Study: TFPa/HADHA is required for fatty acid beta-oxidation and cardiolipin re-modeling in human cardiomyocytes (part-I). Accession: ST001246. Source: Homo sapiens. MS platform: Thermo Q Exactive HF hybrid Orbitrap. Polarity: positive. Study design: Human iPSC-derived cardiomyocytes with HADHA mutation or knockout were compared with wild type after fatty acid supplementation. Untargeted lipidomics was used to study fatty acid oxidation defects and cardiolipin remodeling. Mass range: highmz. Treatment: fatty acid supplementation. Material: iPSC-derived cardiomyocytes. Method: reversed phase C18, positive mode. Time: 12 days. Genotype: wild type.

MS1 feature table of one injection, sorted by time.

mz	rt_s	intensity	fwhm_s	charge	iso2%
1503.6183	373	1.0e5	4	1	-
1491.9095	373	1.0e5	2	1	-
1511.6145	373	9.3e4	3	-	-
1886.3946	373	7.1e4	4	2	-
1508.6231	373	7.0e4	3	-	-
1485.1069	373	6.3e4	3	-	-
1869.9154	373	5.6e4	2	-	-
1589.1443	373	5.5e4	5	-	-
1566.5864	373	5.3e4	4	-	-
1981.3542	373	3.8e4	3	-	-
1525.6068	374	3.3e5	4	1	56
1910.8916	374	2.4e5	4	1	-
1522.6162	374	2.3e5	4	-	-
1562.1022	374	2.0e5	5	1	-
1577.2481	374	1.7e5	3	1	89
1540.5996	374	1.7e5	4	1	75
1897.4073	374	1.7e5	3	2	-
1918.8896	374	1.6e5	4	1	-
1536.5999	374	1.6e5	4	1	102
1553.1600	374	1.2e5	3	-	-
1929.8911	374	1.1e5	5	1	88
1546.2305	374	1.1e5	3	1	-
1544.6024	374	1.1e5	5	1	107
1594.2158	374	1.0e5	4	1	-
1550.6130	374	1.0e5	3	1	63
1548.5907	374	9.9e4	4	1	-
1361.0451	374	9.5e4	6	-	-
1956.3751	374	7.4e4	5	-	-
1945.4026	374	7.3e4	5	-	-
1949.3977	374	7.2e4	5	-	-
1609.1949	374	6.7e4	2	1	-
1957.8782	374	6.1e4	5	-	-
1959.3593	374	5.9e4	5	-	-
1616.1803	374	5.6e4	4	1	52
1558.5920	374	4.8e4	4	1	-
1974.3533	374	4.6e4	3	-	-
1535.6287	374	1.3e5	3	-	-
1599.2422	374	1.3e5	3	1	83
1929.9032	374	1.2e5	5	1	83
1554.1224	374	1.1e5	2	-	-
1947.3834	374	1.0e5	5	-	-
1944.8909	374	8.3e4	2	1	-
1940.8975	374	8.1e4	5	1	96
1947.8860	374	7.7e4	6	-	-
1554.6089	374	6.7e4	3	1	-
1949.8927	374	6.6e4	4	1	-
1585.2647	374	6.2e4	2	-	-
1951.3821	374	6.0e4	4	1	91
1972.8967	374	5.8e4	2	-	-
1969.3697	374	4.5e4	3	-	-
1963.8831	375	5.7e4	2	1	91
1961.3868	375	5.2e4	4	2	-
1562.5881	375	4.8e4	4	-	-
1968.8807	375	4.8e4	3	1	104
1972.3581	375	4.1e4	2	-	-
1934.3874	375	9.8e4	4	1	-
1958.8847	375	6.0e4	3	1	88
1957.3961	375	5.3e4	3	1	-
1974.3962	375	5.1e4	2	-	-
1966.3702	375	4.8e4	3	1	-
1580.0650	375	4.4e4	2	-	-
1575.6001	375	4.3e4	4	-	-
1607.2405	375	4.0e4	3	-	-
1990.3611	375	3.7e4	2	1	-
1989.8698	375	3.7e4	3	-	-
1566.0647	375	1.5e5	3	1	42
1567.6318	375	4.6e4	3	-	-
1951.8940	375	5.6e4	6	-	-
1965.3922	375	5.4e4	2	-	-
1577.1630	375	5.2e4	3	-	-
1948.3915	375	5.2e4	6	-	-
1960.3990	375	5.1e4	2	-	-
1621.2251	375	4.9e4	3	1	-
1602.0782	375	4.8e4	2	1	-
1962.8920	375	4.7e4	3	-	-
1560.6203	375	4.3e4	1	-	-
1969.4058	375	4.1e4	2	-	-
1953.9133	375	4.0e4	3	2	-
1584.0840	375	1.2e5	3	1	-
1385.8647	375	1.2e5	4	1	38
1612.1329	375	6.3e4	4	1	-
1564.6108	375	4.4e4	4	-	-
1984.3769	375	4.4e4	3	1	-
1983.8719	375	4.0e4	7	1	77
1975.8827	375	3.9e4	2	-	-
1570.1077	376	1.7e5	3	1	81
1207.9999	376	1.6e5	3	1	46
1592.0822	376	1.0e5	2	1	81
1207.0561	376	7.7e4	3	1	-
1361.0945	376	6.5e4	1	1	-
1575.1390	376	4.8e4	3	-	-
1610.1047	376	4.3e4	4	1	-
1601.0951	376	4.0e4	2	-	-
1579.1253	376	6.4e4	2	-	-
1635.1130	376	4.0e4	2	1	-
1967.9224	376	3.8e4	1	-	-
1291.8640	378	9.4e4	5	1	33
1234.0153	378	8.0e4	2	1	43
1233.0717	378	4.8e4	2	1	-
1269.8638	378	3.8e4	5	1	-
1290.8391	379	1.3e5	5	-	-
1260.0338	379	1.0e5	4	-	-
1367.7706	379	8.5e4	3	1	70
1310.3141	379	3.7e4	3	1	-
1299.3243	379	4.8e4	3	1	-
1303.7963	379	7.2e4	5	1	40
1247.8375	380	1.5e5	5	1	36
1261.0388	380	8.9e4	4	1	-
1431.0017	380	4.7e4	2	-	-
1414.1292	380	4.0e4	4	-	-
1389.1261	380	1.7e5	3	1	45
1413.1267	380	5.2e4	3	-	-
1689.1068	380	4.5e4	5	1	-
1430.5020	380	4.2e4	2	-	-
1456.9730	380	4.1e4	2	2	-
1711.1055	380	3.8e4	2	1	-
1520.2351	381	7.0e4	2	1	58
1612.1547	381	4.8e4	5	-	-
1847.7690	381	4.4e4	3	1	-
1445.9826	381	4.2e4	3	2	-
1640.6036	381	4.0e4	5	1	-
1443.4886	381	3.7e4	3	-	-
1858.7544	381	3.7e4	2	-	-
1642.1067	381	6.5e4	4	1	94
1687.0855	381	5.8e4	6	1	-
1573.6660	381	5.7e4	3	1	-
1632.1297	381	5.1e4	3	1	86
1640.0819	381	4.3e4	4	-	-
1658.0736	381	3.9e4	5	-	-
1626.1170	381	4.1e5	5	1	65
1572.1687	381	2.9e5	3	1	-
1594.1418	381	2.5e5	3	1	56
1599.1342	381	2.2e5	4	-	-
1526.1573	381	1.9e5	3	1	-
1566.1698	381	1.6e5	3	1	-
1577.6591	381	1.6e5	3	2	-
1566.6691	381	1.5e5	3	2	-
1496.2382	381	1.4e5	2	1	45
1605.6380	381	1.4e5	3	-	-
1571.1397	381	1.4e5	4	-	-
1548.1401	381	1.3e5	4	1	-
1994.4298	381	1.3e5	3	-	-
1980.4388	381	1.2e5	2	-	-
1602.1116	381	1.2e5	5	-	-
1956.9565	381	1.1e5	3	1	56
1615.1134	381	1.1e5	4	2	-
1565.1759	381	1.1e5	3	-	-
1977.9349	381	1.0e5	3	1	-
1587.1586	381	9.1e4	3	1	-
1989.9332	381	9.0e4	3	-	-
1969.9426	381	8.8e4	3	-	-
1665.2038	381	8.7e4	4	-	-
1996.4264	381	8.4e4	3	-	-
1579.6619	381	8.1e4	3	-	-
1584.6580	381	8.0e4	3	1	63
1542.1811	381	7.8e4	2	1	-
1974.4533	381	7.8e4	3	1	80
1225.8371	381	7.6e4	4	2	-
1987.4308	381	7.5e4	3	1	-
1985.9352	381	7.5e4	3	1	-
1571.6612	381	7.5e4	3	-	-
1540.1693	381	7.2e4	3	-	-
1966.4391	381	7.0e4	3	2	-
1588.2631	381	7.0e4	2	1	-
1963.4575	381	6.8e4	2	1	-
1998.4174	381	6.3e4	4	-	-
1996.9262	381	5.9e4	3	-	-
1847.2691	381	5.9e4	2	1	-
1611.6323	381	5.8e4	2	1	88
1214.8411	381	5.6e4	4	-	-
1628.6185	381	5.4e4	4	2	-
1617.6297	381	5.4e4	4	-	-
1610.1213	381	5.1e4	5	1	-
1958.4639	381	4.9e4	2	2	-
1597.6285	381	4.8e4	3	1	-
1952.9578	381	4.5e4	2	1	-
1434.9916	381	4.5e4	3	2	-
1568.6628	381	4.3e4	3	-	-
1685.5771	381	4.0e4	2	1	-
1954.4422	381	4.0e4	3	2	-
1951.4721	381	4.0e4	1	2	-
1949.9547	381	3.9e4	3	-	-
1561.6739	381	3.9e4	3	1	-
1726.0798	381	3.9e4	3	-	-
1623.6690	381	3.8e4	3	-	-
1553.6621	381	3.8e4	2	-	-
1284.2958	381	3.8e4	5	-	-
1653.6078	381	3.7e4	4	2	-
1533.1370	381	3.7e4	4	-	-
1620.2293	382	3.7e5	2	1	59
1978.4347	382	1.0e5	3	2	-
1982.4298	382	8.4e4	3	2	-
1524.1708	382	6.4e4	3	1	-
1569.1895	382	6.3e4	2	-	-
1613.1269	382	5.0e4	2	2	-
1564.6551	382	4.8e4	3	1	-
1960.4444	382	4.8e4	3	2	-
1624.6262	382	4.2e4	5	-	-
1676.0655	382	3.7e4	4	1	-
1940.9641	382	3.7e4	2	1	89
1582.6556	382	2.4e5	3	1	-
1604.6367	382	1.5e5	3	-	-
1600.1173	382	1.3e5	2	-	-
1979.9392	382	1.1e5	3	1	93
1591.1656	382	1.1e5	3	-	-
1616.1119	382	1.0e5	4	1	-
1970.9372	382	9.8e4	3	1	-
1936.3481	382	9.4e4	3	1	76
1990.9332	382	9.3e4	4	1	92
1616.6268	382	8.6e4	4	-	-
1602.6311	382	8.5e4	4	-	-
1969.4511	382	8.4e4	3	1	-
1502.1913	382	8.3e4	2	1	57
1587.6326	382	6.9e4	4	2	-
1904.3897	382	6.6e4	3	1	85
1572.6631	382	6.5e4	3	-	-
1541.1734	382	6.2e4	3	-	-
1606.6423	382	5.5e4	4	-	-
1575.6522	382	5.2e4	4	1	-
1626.6165	382	5.0e4	4	1	-
1609.6098	382	4.3e4	3	-	-
1653.1013	382	4.1e4	5	1	-
1585.1638	382	3.8e5	4	1	-
1556.1366	382	3.5e5	4	1	57
1642.2142	382	2.8e5	3	1	57
1593.1344	382	1.8e5	3	2	-
1594.6496	382	1.6e5	3	1	-
1580.1239	382	1.5e5	4	-	-
1914.3720	382	1.4e5	3	1	80
1995.4319	382	1.3e5	3	-	-
1555.2312	382	1.2e5	3	-	-
1580.6403	382	1.2e5	3	1	-
1992.4290	382	1.1e5	3	1	-
1591.6365	382	1.0e5	3	1	-
1981.4303	382	1.0e5	3	-	-
1569.6495	382	9.9e4	3	2	-
1961.9550	382	9.8e4	3	1	-
1957.4562	382	9.8e4	3	-	-
1976.9338	382	9.5e4	3	-	-
1961.4632	382	9.0e4	2	1	-
1664.2052	382	8.5e4	4	-	-
1624.1781	382	7.8e4	3	-	-
1888.3560	382	7.6e4	3	-	-
1964.9427	382	7.3e4	3	1	-
1955.4388	382	6.9e4	2	2	-
1986.4327	382	6.7e4	3	-	-
1965.4445	382	6.4e4	3	2	-
1997.4213	382	6.3e4	4	-	-
1987.9248	382	6.2e4	3	1	-
1977.4368	382	6.1e4	4	-	-
1225.3351	382	5.6e4	4	-	-
1997.9236	382	5.6e4	4	1	38
1911.3408	382	5.3e4	3	-	-
1666.2047	382	4.9e4	4	-	-
1999.4198	382	4.7e4	4	-	-
1672.0565	382	4.0e4	4	1	64
1634.6421	382	3.8e4	3	-	-
1630.6199	382	3.8e4	4	1	96
1532.1275	382	3.8e4	3	-	-
1601.1253	383	1.3e5	3	-	-
1889.3585	383	9.3e4	3	1	22
1632.1088	383	4.6e4	3	1	-
1912.3456	383	4.3e4	3	-	-
1678.0626	383	4.2e4	4	1	-
1578.1205	383	1.8e5	3	1	-
1345.1498	383	1.4e5	3	1	40
1581.1353	383	1.3e5	4	-	-
1592.1205	383	1.2e5	4	-	-
1686.0825	383	9.3e4	5	-	-
1603.1153	383	8.7e4	4	-	-
1958.3190	383	7.0e4	3	1	51
1656.0988	383	6.2e4	4	-	-
1228.0135	383	6.1e4	3	1	-
1910.3356	383	5.7e4	3	-	-
1603.6280	383	5.5e4	4	-	-
1613.1562	383	5.1e4	2	-	-
1367.1317	383	5.0e4	3	1	49
1509.1400	383	5.0e4	3	-	-
1641.0955	383	4.3e4	5	-	-
1932.3076	383	4.0e4	3	1	87
1362.8680	384	2.6e5	3	-	-
1601.0993	384	1.3e5	2	-	-
1361.8640	384	3.3e5	3	-	-
1684.0757	384	8.9e4	5	1	-
1339.8830	384	6.4e4	4	1	-
1588.1604	384	4.3e4	1	-	-
1335.8509	384	1.5e5	3	1	-
1363.8717	384	1.0e5	3	1	-
1214.7271	384	5.7e4	4	1	58
1659.0732	384	4.2e4	6	1	-
1206.0727	385	6.6e4	3	1	-
1551.0896	386	4.3e4	3	-	-
1550.0828	387	4.3e4	4	-	-
1529.1041	387	4.0e4	5	-	-
1474.0600	388	8.0e4	3	1	39
1408.1149	388	7.5e4	3	1	38
1552.1038	388	7.5e4	3	1	-
1452.0789	388	6.5e4	3	1	51
1508.1417	388	8.2e4	7	1	-
1430.0964	388	7.1e4	3	1	44
1530.1224	389	7.0e4	4	1	77
1554.1147	389	4.9e4	4	1	-
1500.0749	389	1.3e5	3	1	49
1456.1119	389	1.3e5	4	1	52
1478.0931	389	1.2e5	3	1	50
1528.0915	389	7.6e4	3	-	-
1556.1403	389	7.2e4	3	-	-
1578.1214	389	7.2e4	3	1	50
1373.8688	389	5.3e4	3	1	-
1347.8521	390	2.0e5	3	1	36
1526.0885	390	1.6e5	3	1	-
1434.1297	390	1.5e5	4	1	-
1646.1806	390	7.0e4	2	-	-
1533.1466	390	6.5e4	3	-	-
1480.2046	390	5.4e4	2	1	-
1533.6637	390	4.0e4	1	2	-
1482.1241	391	3.4e5	4	1	51
1663.3530	391	2.1e5	4	1	64
1504.1058	391	1.9e5	3	1	54
1512.1751	391	1.4e5	5	1	45
1240.4197	391	1.0e5	3	2	-
1546.6668	391	8.6e4	2	1	-
1558.1542	391	7.1e4	3	1	-
1640.2534	391	5.8e4	2	-	-
1545.6675	391	5.4e4	1	-	-
1325.8693	391	5.3e4	3	1	-
1269.9008	391	4.6e4	1	2	-
1560.7036	391	4.5e4	3	-	-
1616.6970	391	4.2e4	2	-	-
1547.1585	391	4.0e4	1	1	-
1945.9415	391	3.9e4	1	-	-
1565.7364	391	3.0e5	4	1	20
1587.7306	391	2.2e5	4	1	46
1576.2245	391	2.0e5	4	2	-
1211.4415	391	1.9e5	4	2	-
1807.3960	391	1.8e5	5	1	77
1379.8766	391	1.4e5	4	1	33
1572.1335	391	9.9e4	4	1	36
1953.0097	391	9.2e4	4	-	-
1582.1986	391	8.9e4	3	1	-
1603.2305	391	8.7e4	2	-	-
1941.5207	391	7.3e4	3	1	-
1200.4465	391	7.1e4	5	2	-
1591.7609	391	7.1e4	2	-	-
1975.5149	391	6.5e4	2	2	-
1584.7020	391	6.2e4	5	1	-
1569.6851	391	6.2e4	2	-	-
1928.4968	391	6.2e4	4	-	-
1964.0089	391	6.0e4	4	2	-
1930.0112	391	5.6e4	4	1	-
1216.9177	391	4.7e4	6	-	-
1923.4622	391	4.7e4	2	-	-
1568.6770	391	4.0e4	2	-	-
1563.2132	392	2.5e5	6	-	-
1550.1442	392	2.2e5	4	1	45
1973.0798	392	1.8e5	4	-	-
1563.7206	392	1.5e5	4	1	-
1554.7422	392	9.0e4	4	-	-
1621.7233	392	8.0e4	5	1	78
1208.4313	392	7.9e4	4	2	-
1579.2538	392	7.7e4	3	-	-
1942.0075	392	6.9e4	2	1	-
1646.7638	392	6.5e4	6	2	-
1284.9949	392	6.1e4	5	-	-
1267.9722	392	6.0e4	4	2	-
1966.5241	392	5.4e4	2	-	-
1600.7445	392	1.9e5	4	1	54
1611.7390	392	1.9e5	4	1	31
1609.2882	392	1.7e5	2	-	-
1510.1562	392	1.2e5	6	1	-
1981.5652	392	1.2e5	3	1	-
1654.3342	392	8.7e4	2	-	-
1558.6903	392	8.5e4	4	-	-
1573.7207	392	7.5e4	4	2	-
1276.4606	392	7.3e4	4	2	-
1277.9627	392	5.7e4	5	2	-
1264.4492	392	4.8e4	3	-	-
1551.7139	392	4.1e4	4	2	-
1596.8075	393	3.3e5	4	1	-
1608.8053	393	2.9e5	4	-	-
1610.2257	393	1.8e5	4	2	-
1634.7511	393	1.2e5	5	-	-
1357.8927	393	1.0e5	4	1	-
1662.3035	393	5.9e4	3	-	-
1955.0184	393	5.6e4	3	-	-
1979.5424	393	4.9e4	4	-	-
1302.4731	393	4.8e4	6	-	-
1237.9170	393	4.5e4	3	2	-
1591.2503	393	3.9e5	6	1	-
1615.2613	393	3.8e5	5	1	-
1652.8058	393	3.6e5	4	1	-
1617.7913	393	3.5e5	4	-	-
1593.7826	393	3.4e5	4	2	-
1639.7892	393	2.9e5	4	1	-
1653.3109	393	2.8e5	5	-	-
1655.2411	393	2.7e5	5	1	72
1564.2207	393	2.4e5	6	-	-
1604.7792	393	2.4e5	4	2	-
1627.7834	393	2.3e5	4	-	-
1561.1987	393	2.2e5	6	1	-
